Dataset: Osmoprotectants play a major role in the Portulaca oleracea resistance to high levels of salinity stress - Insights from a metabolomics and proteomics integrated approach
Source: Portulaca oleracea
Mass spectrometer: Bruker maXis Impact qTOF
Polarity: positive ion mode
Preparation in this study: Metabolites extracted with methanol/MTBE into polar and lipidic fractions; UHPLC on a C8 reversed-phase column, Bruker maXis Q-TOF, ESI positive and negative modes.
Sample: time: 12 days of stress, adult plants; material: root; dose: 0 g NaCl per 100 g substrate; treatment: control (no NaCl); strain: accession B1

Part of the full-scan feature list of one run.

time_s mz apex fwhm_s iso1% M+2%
398 1521.966 7.0e2 9 - -
398 436.277 1.0e3 70 - -
398 1070.773 9.4e2 12 - -
398 896.639 9.1e2 9 - -
398 855.953 8.8e2 7 - -
398 894.649 8.4e2 7 - -
399 533.448 1.2e3 10 - -
399 644.529 9.0e2 8 - -
400 1010.397 8.5e2 6 - -
400 897.140 7.8e2 19 - -
400 359.316 7.1e2 10 - -
400 780.555 6.9e2 4 - -
400 638.570 1.3e3 14 - -
400 933.007 1.2e3 22 - -
400 681.161 1.0e3 2 79 -
400 424.361 9.1e2 5 - -
400 367.113 7.8e2 10 - -
401 955.183 1.0e3 28 - -
401 874.633 8.4e2 8 - -
401 550.627 7.2e2 6 - -
401 693.493 7.1e2 8 - -
401 300.930 8.8e2 6 - -
402 660.498 1.0e3 8 - -
402 523.863 9.8e2 21 - -
402 540.389 9.4e2 11 - -
402 388.253 7.6e2 5 - -
402 1029.746 7.6e2 4 - -
402 752.035 7.3e2 7 - -
402 623.030 6.9e2 5 - -
402 345.132 9.6e2 3 - -
402 722.514 7.9e2 13 - -
402 983.699 7.3e2 2 - -
403 781.057 8.0e2 6 - -
403 406.329 7.7e2 11 - -
403 685.652 1.3e3 13 - -
403 1042.248 1.0e3 5 - -
403 913.327 8.8e2 4 - -
404 867.619 1.0e3 18 - -
404 797.243 8.8e2 27 - -
404 300.895 8.5e2 13 - -
404 330.175 6.8e2 6 - -
404 1100.289 1.0e3 2 - -
404 664.459 7.8e2 3 - -
404 297.241 7.5e2 4 - -
404 760.219 7.3e2 7 - -
404 856.284 7.1e2 6 - -
405 681.160 7.0e2 5 - -
406 728.674 1.2e3 10 - -
406 700.841 9.3e2 18 - -
406 433.330 7.0e2 7 - -
406 397.271 6.9e2 5 - -
406 991.385 8.9e2 17 - -
406 758.552 7.0e2 3 - -
407 642.800 9.6e2 15 - -
407 388.254 8.2e2 17 - -
407 294.878 6.9e2 3 - -
407 875.301 1.3e3 28 - -
407 471.795 1.1e3 5 - -
407 983.703 1.0e3 17 - -
407 952.357 8.3e2 33 - -
407 723.017 7.5e2 6 - -
408 897.141 8.3e2 11 - -
408 776.818 7.7e2 5 - -
408 431.240 1.1e3 45 - -
408 739.537 9.4e2 6 - -
408 299.872 7.0e2 5 - -
409 836.604 7.4e2 5 - -
409 300.929 1.2e3 8 - -
409 360.322 8.9e2 5 - -
409 952.690 8.8e2 15 - -
409 345.139 8.1e2 7 - -
410 372.319 1.2e3 55 - -
410 925.661 1.0e3 17 - -
410 393.296 1.2e3 18 - -
410 1010.396 7.9e2 3 99 -
410 526.431 6.7e2 5 - -
411 664.464 8.6e2 16 - -
412 368.425 6.9e2 6 - -
412 739.872 9.6e2 9 - -
412 809.575 8.2e2 6 - -
412 1012.718 6.8e2 3 - -
413 300.896 1.1e3 4 - -
413 750.658 8.7e2 11 70 -
413 377.325 1.0e3 7 - -
413 722.513 9.7e2 3 - -
413 896.640 7.9e2 8 - -
413 654.332 7.2e2 3 - -
414 816.591 6.8e2 6 - -
415 471.795 1.1e3 5 - -
415 752.037 7.6e2 3 - -
415 433.332 7.1e2 3 - -
415 718.774 6.9e2 4 - -
415 923.009 8.2e2 8 - -
415 1041.742 6.8e2 3 - -
415 661.813 6.8e2 2 - -
416 777.899 1.0e3 6 - -
416 836.607 8.9e2 5 - -
416 1029.744 8.2e2 6 - -
416 495.832 8.9e2 3 - -
416 781.058 7.8e2 10 - -
